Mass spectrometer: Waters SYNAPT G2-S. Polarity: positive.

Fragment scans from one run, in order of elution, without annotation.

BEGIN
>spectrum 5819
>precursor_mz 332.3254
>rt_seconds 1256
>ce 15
91.0531:20
240.2645:46
241.2679:8
332.3253:100
END

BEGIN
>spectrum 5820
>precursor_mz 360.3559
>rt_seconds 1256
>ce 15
91.0530:18
268.2948:49
269.2970:11
360.3559:100
END

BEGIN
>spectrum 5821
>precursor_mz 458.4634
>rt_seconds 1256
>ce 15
198.2199:2
212.2355:11
213.2369:2
233.1391:4
322.1840:2
366.4031:41
367.4059:17
367.4134:6
458.4623:100
END

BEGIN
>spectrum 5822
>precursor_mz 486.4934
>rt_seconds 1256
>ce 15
58.0643:3
107.0831:2
112.8941:1
181.8127:3
198.2182:2
199.1102:2
199.2201:2
212.2343:16
213.2369:3
226.1016:2
226.2471:2
240.2653:8
241.2669:1
250.0882:2
258.2738:2
316.8414:2
360.6531:2
365.1340:2
367.7713:2
385.1029:1
394.4345:31
395.4342:9
395.4469:3
396.4482:2
417.7770:1
450.2640:3
471.0204:1
486.4931:100
END

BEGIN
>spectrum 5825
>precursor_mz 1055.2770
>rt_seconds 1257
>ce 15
73.0469:17
207.0316:11
208.0296:8
221.0812:43
222.0811:13
281.0465:100
282.0435:12
283.0483:7
326.9541:8
341.0107:51
342.0117:12
343.0036:11
355.0630:84
356.0618:38
357.0596:31
358.0619:10
399.8215:8
415.0304:8
429.0809:26
430.0816:11
503.0987:23
504.0977:20
760.0248:8
895.6783:7
908.2394:8
925.2648:8
980.2502:11
1055.2845:26
END

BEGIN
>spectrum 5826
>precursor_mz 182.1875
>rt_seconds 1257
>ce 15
83.9958:65
113.0353:44
119.9898:100
120.0489:46
128.1423:35
143.0597:77
179.9374:54
182.1896:100
END

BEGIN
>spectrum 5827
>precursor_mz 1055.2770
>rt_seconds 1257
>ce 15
147.0633:9
207.0235:10
207.0287:21
221.0757:16
221.0827:27
248.7244:7
266.9940:12
281.0462:60
282.0465:14
283.0472:9
324.9811:8
341.0109:33
341.0169:11
342.0080:20
343.0065:8
355.0627:100
356.0638:44
357.0565:16
357.0690:8
400.9739:6
415.0307:7
429.0749:12
431.0830:13
503.0895:6
503.1034:9
660.1214:6
1055.2678:20
1055.2889:24
END

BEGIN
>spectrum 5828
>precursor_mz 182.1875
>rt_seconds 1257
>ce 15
61.8969:43
82.9961:100
105.0675:77
126.0563:74
137.8482:65
182.1890:83
END

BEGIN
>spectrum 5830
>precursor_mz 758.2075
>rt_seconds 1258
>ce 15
73.0459:13
147.0647:18
207.0305:28
221.0799:37
222.0772:6
223.0768:5
266.9938:9
281.0465:100
282.0468:30
283.0454:15
324.9835:7
326.9612:26
341.0127:63
342.0123:17
343.0067:8
355.0645:25
356.0626:10
356.0712:6
357.0610:5
415.0313:13
416.0337:11
429.0804:13
430.0831:5
431.0819:5
503.0974:26
504.0976:10
505.0960:5
758.2098:31
END

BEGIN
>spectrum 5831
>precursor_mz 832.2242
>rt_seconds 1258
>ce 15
73.0449:9
147.0646:16
149.0425:7
207.0296:19
221.0797:40
222.0771:6
222.0866:8
266.9951:46
267.9958:8
281.0450:78
282.0389:13
282.0486:8
283.0437:13
283.1482:8
326.9580:14
341.0109:31
342.0084:13
355.0635:100
356.0609:25
356.0718:20
357.0591:16
400.9748:14
402.9731:7
415.0304:19
429.0817:13
578.1312:6
832.2170:17
832.2322:23
END

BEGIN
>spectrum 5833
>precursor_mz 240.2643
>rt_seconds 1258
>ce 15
55.0551:8
83.0862:5
115.0661:4
121.9901:8
140.9671:4
162.9859:7
177.0942:3
199.0790:6
201.0668:6
211.9138:8
240.2665:100
END

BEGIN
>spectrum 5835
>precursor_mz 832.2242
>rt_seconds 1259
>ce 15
73.0461:10
147.0627:15
207.0303:26
208.0307:6
221.0793:46
222.0806:8
266.9949:48
281.0457:85
282.0461:12
285.0006:5
326.9610:19
341.0062:14
341.0128:23
342.0074:5
355.0625:100
356.0638:38
357.0595:26
400.9765:13
402.9715:7
415.0283:12
416.0273:4
417.0225:5
429.0834:10
430.0808:6
460.9401:5
504.1006:6
557.5590:5
832.2192:38
END

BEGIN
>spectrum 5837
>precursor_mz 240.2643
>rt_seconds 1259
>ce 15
81.0711:14
98.9724:18
123.0705:9
140.1072:18
177.9726:15
187.0456:6
190.9928:6
222.1016:10
240.2639:100
END

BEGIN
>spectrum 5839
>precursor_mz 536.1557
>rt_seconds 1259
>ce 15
108.1282:9
130.1302:7
135.0531:12
138.0484:10
147.0605:7
148.0642:7
248.9807:7
250.9815:7
265.0147:9
268.8112:8
281.0469:100
282.0431:32
282.0521:10
283.0401:15
283.0566:7
326.9613:31
341.0009:10
341.0136:7
347.1825:11
390.7936:7
415.0218:14
495.8607:8
504.1028:8
504.4506:7
505.1485:11
506.0910:8
511.3408:8
517.3186:8
END

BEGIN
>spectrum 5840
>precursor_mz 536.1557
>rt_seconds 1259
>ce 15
112.8955:4
147.0624:43
149.0419:5
208.0284:6
248.9847:5
250.9850:7
265.0087:5
265.0164:11
265.2700:11
266.0114:4
281.0457:100
282.0448:27
283.0424:15
283.0522:7
299.0585:5
315.2212:7
326.9619:28
327.9651:6
340.3234:6
341.0099:16
343.8927:5
357.9051:7
362.1489:6
392.3985:6
400.9917:6
489.1152:5
503.1010:7
520.9569:5
END

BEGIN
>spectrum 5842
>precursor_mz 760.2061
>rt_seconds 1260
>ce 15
147.0637:26
148.0663:9
149.0432:10
149.0621:9
207.0285:24
221.0791:14
221.0839:13
222.0849:9
266.9963:15
281.0458:100
282.0466:62
283.0433:55
284.0479:18
326.9576:9
326.9654:9
341.0096:22
342.0091:25
343.0063:32
345.0089:11
355.0634:34
356.0609:10
415.0331:20
416.0269:16
417.0270:9
429.0791:16
430.0789:13
504.0945:14
760.2080:24
END

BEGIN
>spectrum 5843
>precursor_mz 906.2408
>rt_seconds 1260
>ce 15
73.0453:7
147.0635:23
207.0277:29
221.0817:76
222.0854:6
266.9941:18
281.0474:71
282.0464:13
283.0425:10
326.9627:9
341.0107:100
342.0137:42
355.0641:86
355.0707:28
356.0637:44
357.0620:18
400.9761:13
401.9767:8
429.0812:96
430.0776:17
430.0880:9
431.0848:10
432.0747:7
504.1033:6
652.1202:7
839.5549:6
892.2233:6
906.2386:74
END

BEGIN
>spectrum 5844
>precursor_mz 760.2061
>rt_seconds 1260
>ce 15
73.0460:8
147.0611:16
147.0656:13
207.0302:21
208.0266:7
221.0802:40
222.0812:11
266.9952:11
281.0468:100
282.0443:32
282.0517:28
283.0417:24
326.9583:9
341.0091:18
341.0174:7
342.0112:20
343.0111:39
355.0605:11
356.0586:10
415.0305:10
416.0271:11
417.0298:8
429.0766:8
430.0796:16
431.0750:12
504.0952:10
506.0955:10
760.2026:37
END

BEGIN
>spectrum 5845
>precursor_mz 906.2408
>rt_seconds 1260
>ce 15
73.0445:5
73.0480:10
147.0616:14
205.0540:5
207.0305:24
221.0805:65
222.0812:15
266.9931:17
281.0465:50
282.0481:26
283.0427:5
311.1908:6
341.0113:78
342.0118:13
343.0122:6
344.0068:5
355.0620:100
356.0651:23
357.0623:11
400.9800:6
415.0268:13
429.0801:68
430.0822:19
431.0788:23
500.3418:5
503.0898:6
874.1878:5
906.2282:20
END

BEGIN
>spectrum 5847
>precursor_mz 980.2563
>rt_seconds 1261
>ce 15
139.1204:6
147.0627:14
207.0292:24
221.0791:35
222.0785:16
252.1035:8
266.9934:6
281.0461:100
282.0472:19
322.1323:7
326.9606:18
341.0112:87
342.0098:19
343.0081:10
355.0611:48
356.0627:12
415.0301:13
416.0326:9
429.0744:12
429.0836:44
430.0797:36
431.0821:9
503.0926:30
503.1061:8
504.0978:13
753.4494:6
930.3636:7
980.2573:22
END

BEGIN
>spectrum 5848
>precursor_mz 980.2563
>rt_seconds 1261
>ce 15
73.0464:15
147.0627:19
207.0276:44
208.0272:9
221.0812:47
222.0816:24
266.9903:11
281.0461:84
282.0464:23
283.0483:9
285.0042:10
299.0554:8
326.9601:9
341.0105:70
342.0098:13
343.0068:11
355.0637:100
356.0620:31
400.9716:11
415.0273:24
429.0785:56
430.0751:8
430.0839:9
431.0815:20
460.0037:8
503.1010:36
504.0943:8
980.2598:60
END

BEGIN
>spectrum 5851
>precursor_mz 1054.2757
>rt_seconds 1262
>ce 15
147.0630:7
207.0241:8
207.0316:12
221.0823:40
222.0817:13
248.3136:6
266.9963:8
281.0457:100
282.0492:9
295.0994:8
341.0109:29
341.0210:6
342.0063:6
342.0141:7
355.0648:81
356.0651:22
357.0647:8
400.9759:10
401.9803:7
406.4366:6
415.0278:28
416.0300:11
429.0778:27
430.0784:11
503.0913:10
578.0995:6
980.2565:9
1054.2806:19
END

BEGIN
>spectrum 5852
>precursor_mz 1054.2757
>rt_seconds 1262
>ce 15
73.0458:7
147.0625:9
207.0269:9
217.7600:7
221.0783:69
222.0847:14
266.9987:9
281.0453:85
282.0438:6
283.0377:7
341.0108:47
342.0099:11
355.0621:100
356.0650:18
357.0662:10
369.1121:15
374.3110:12
415.0254:11
416.0254:8
416.0356:8
429.0802:29
430.0807:7
431.0778:19
503.1000:11
504.1049:12
644.1682:7
1020.8559:7
1054.2628:29
END

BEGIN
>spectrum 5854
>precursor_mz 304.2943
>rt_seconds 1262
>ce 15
88.9098:3
91.0533:40
92.0563:4
212.2335:77
213.2368:9
226.0089:3
304.2937:100
END

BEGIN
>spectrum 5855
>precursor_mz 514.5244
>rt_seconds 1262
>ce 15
58.0646:2
91.0522:7
97.0654:2
226.2533:3
240.2623:13
241.2670:5
422.4649:43
423.4660:18
481.9110:3
514.5240:100
END

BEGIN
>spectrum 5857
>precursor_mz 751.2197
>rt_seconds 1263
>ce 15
109.0977:21
218.0829:18
221.1275:40
227.1927:44
243.0950:25
283.2586:23
297.1444:37
310.8939:28
345.0672:13
355.4161:30
452.2430:27
501.1270:34
534.2321:16
558.9377:22
566.4438:51
588.5457:14
599.8815:18
603.8970:26
628.3063:16
661.0529:20
662.1034:22
710.5668:14
741.0773:29
751.2145:100
END

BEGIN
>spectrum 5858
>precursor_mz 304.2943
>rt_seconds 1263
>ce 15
91.0531:53
92.0579:5
212.2329:72
213.2360:8
213.2415:4
266.9969:3
304.2934:100
END

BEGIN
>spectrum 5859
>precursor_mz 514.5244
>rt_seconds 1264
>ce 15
226.2500:3
240.2631:28
241.2662:5
268.2957:3
422.4639:48
423.4684:21
514.5253:100
END

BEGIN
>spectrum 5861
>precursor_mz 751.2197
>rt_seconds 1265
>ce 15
112.8954:55
296.1234:29
303.2348:65
303.7018:18
308.3291:20
390.0823:18
443.1122:25
485.1284:32
495.9876:22
509.4451:31
523.3032:19
523.3763:53
526.2613:22
533.9847:30
557.9893:19
563.5013:16
612.6080:20
617.5590:22
617.6617:67
620.4323:21
644.1970:81
660.3815:22
660.7620:75
673.1588:15
724.5433:92
741.8035:25
751.2111:100
END

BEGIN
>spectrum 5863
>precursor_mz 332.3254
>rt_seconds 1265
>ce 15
91.0529:21
240.2644:56
241.2679:9
332.3248:100
END

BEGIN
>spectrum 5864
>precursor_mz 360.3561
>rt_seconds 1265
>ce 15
91.0524:14
268.2952:38
269.2987:9
270.3038:2
360.3555:100
END

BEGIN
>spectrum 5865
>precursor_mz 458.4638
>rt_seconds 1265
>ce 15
91.0516:4
212.2332:27
213.2351:8
366.4013:53
367.4060:22
368.4130:6
370.6630:3
456.7041:3
458.4619:100
END

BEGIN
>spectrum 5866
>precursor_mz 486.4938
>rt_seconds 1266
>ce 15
58.0627:3
91.0531:5
240.2643:11
259.1447:2
341.7238:2
352.3855:2
357.2205:2
394.4355:47
395.4348:16
486.4935:100
END

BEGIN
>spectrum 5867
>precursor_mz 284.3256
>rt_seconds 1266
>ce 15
104.0515:3
146.0949:4
154.1683:4
156.0792:3
193.9122:2
201.0979:3
205.0847:4
239.0901:4
241.0667:4
249.9796:3
250.9642:4
259.0632:3
267.9904:3
284.3261:100
END

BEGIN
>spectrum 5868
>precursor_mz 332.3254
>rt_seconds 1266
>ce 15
91.0530:17
240.2641:51
241.2679:8
332.3250:100
END

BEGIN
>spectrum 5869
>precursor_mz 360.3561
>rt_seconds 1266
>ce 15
91.0529:18
268.2943:38
269.2986:10
360.3558:100
END

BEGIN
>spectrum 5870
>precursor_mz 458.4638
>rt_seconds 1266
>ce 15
58.0637:3
91.0537:5
198.2197:3
212.2338:25
268.8952:2
288.1534:2
290.2798:2
361.7072:3
364.2165:2
366.4026:46
367.3970:3
367.4048:3
367.7857:2
368.4081:3
431.3665:3
431.8949:2
458.4644:100
END

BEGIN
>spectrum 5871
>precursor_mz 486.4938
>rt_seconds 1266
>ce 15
212.2337:9
226.2435:4
240.2632:40
303.0491:4
394.4350:60
395.3590:3
395.4353:23
395.4427:7
486.4919:100
END

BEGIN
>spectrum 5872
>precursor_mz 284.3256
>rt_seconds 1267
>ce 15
134.9406:6
152.1446:2
155.0652:4
156.0793:4
178.0729:2
182.9197:2
183.0444:8
183.9173:2
191.1539:6
198.9532:3
203.9918:2
204.9850:4
213.0325:6
218.0311:5
223.9918:8
232.1141:3
237.1947:3
240.2236:4
241.0934:7
249.9871:2
266.0306:2
269.2915:5
284.3253:100
END

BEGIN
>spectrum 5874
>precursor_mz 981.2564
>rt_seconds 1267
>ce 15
73.0442:11
147.0632:16
207.0284:10
209.0281:10
221.0813:67
222.0795:13
222.0873:8
267.0017:8
281.0453:100
282.0458:34
283.0468:7
326.9653:13
341.0101:73
342.0125:17
343.0036:10
355.0630:46
356.0623:19
415.0255:19
417.0274:8
429.0822:56
430.0757:14
431.0750:27
503.0925:9
504.0938:13
504.1057:13
505.0927:8
911.0091:8
981.2631:50
END

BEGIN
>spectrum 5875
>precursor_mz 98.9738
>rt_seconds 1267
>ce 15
57.8243:73
75.9901:100
END

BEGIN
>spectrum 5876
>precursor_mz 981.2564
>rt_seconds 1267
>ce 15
73.0465:11
147.0636:22
207.0283:20
221.0799:46
266.9916:14
281.0462:100
282.0470:23
283.0455:25
284.0411:9
341.0128:50
342.0064:8
342.0142:10
343.0132:24
355.0646:51
356.0641:25
357.0593:19
415.0280:20
416.0252:7
429.0815:35
430.0798:31
431.0774:12
431.0880:9
469.4189:10
503.1013:23
504.1010:8
505.0954:16
506.0961:8
981.2603:59
END

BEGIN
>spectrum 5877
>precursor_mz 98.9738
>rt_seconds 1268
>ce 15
53.7803:100
END

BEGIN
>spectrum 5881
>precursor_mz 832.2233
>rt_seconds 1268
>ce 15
73.0465:7
147.0641:6
207.0290:23
221.0792:18
221.0863:5
222.0783:10
266.9943:28
267.9940:8
281.0456:57
282.0456:25
283.0424:5
283.0511:6
326.9582:5
341.0129:18
342.0092:5
355.0625:100
356.0541:5
356.0660:32
356.0779:7
357.0599:16
358.0615:6
400.9754:8
415.0298:15
429.0772:7
503.0974:8
535.2311:7
709.1893:5
832.2276:42
END

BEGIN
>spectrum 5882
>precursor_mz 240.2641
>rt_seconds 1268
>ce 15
81.9609:4
98.8815:4
98.9747:10
158.9785:5
163.0723:5
168.1687:6
184.0416:4
184.0832:14
190.9909:4
190.9969:6
193.1897:5
202.9992:11
205.1327:3
222.0883:3
240.2638:100
END

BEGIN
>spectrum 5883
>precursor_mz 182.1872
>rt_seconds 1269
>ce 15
102.0922:37
122.0954:100
150.0337:32
151.0539:31
182.1867:25
END

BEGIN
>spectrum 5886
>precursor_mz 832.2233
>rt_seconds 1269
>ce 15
147.0632:10
149.0422:5
207.0268:9
207.0324:5
221.0809:38
222.0837:9
223.0784:5
266.9951:32
281.0464:65
326.9591:9
327.9601:5
341.0119:33
355.0636:100
356.0645:26
357.0636:16
415.0323:15
429.0851:6
832.2238:35
END

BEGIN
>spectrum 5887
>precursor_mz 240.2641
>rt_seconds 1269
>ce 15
72.9511:3
98.0952:3
98.9596:2
124.0914:5
130.0611:3
131.0592:3
136.1063:6
140.9655:3
158.9776:5
162.0386:4
183.0852:5
184.0618:4
212.0190:3
240.2638:100
END

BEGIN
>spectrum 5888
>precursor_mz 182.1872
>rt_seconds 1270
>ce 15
56.0570:90
93.0536:51
98.0931:49
100.9549:51
133.0107:51
182.1902:100
END

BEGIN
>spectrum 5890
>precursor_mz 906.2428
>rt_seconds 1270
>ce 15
147.0641:16
148.0625:10
207.0290:15
221.0814:48
222.0776:7
222.0854:10
225.0366:6
266.9949:14
281.0451:83
282.0466:21
326.9580:7
341.0110:64
342.0060:12
342.0182:14
355.0643:100
356.0612:18
356.0685:15
357.0594:13
400.9766:12
415.0301:7
429.0794:66
430.0725:20
430.0800:12
430.0879:10
431.0871:10
432.0794:10
655.5677:7
906.2369:48
END

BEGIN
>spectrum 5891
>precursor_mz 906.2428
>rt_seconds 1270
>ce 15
73.0447:8
147.0627:17
207.0294:31
221.0798:63
221.0840:25
249.1320:6
266.9960:27
281.0464:80
282.0455:21
283.0463:18
341.0107:91
342.0123:27
343.0078:11
343.0201:13
355.0634:100
356.0591:30
357.0553:15
357.0644:16
400.9747:9
416.0357:7
429.0782:74
430.0798:34
431.0807:21
432.0775:7
505.0936:7
514.3848:6
880.9887:6
906.2400:60
END
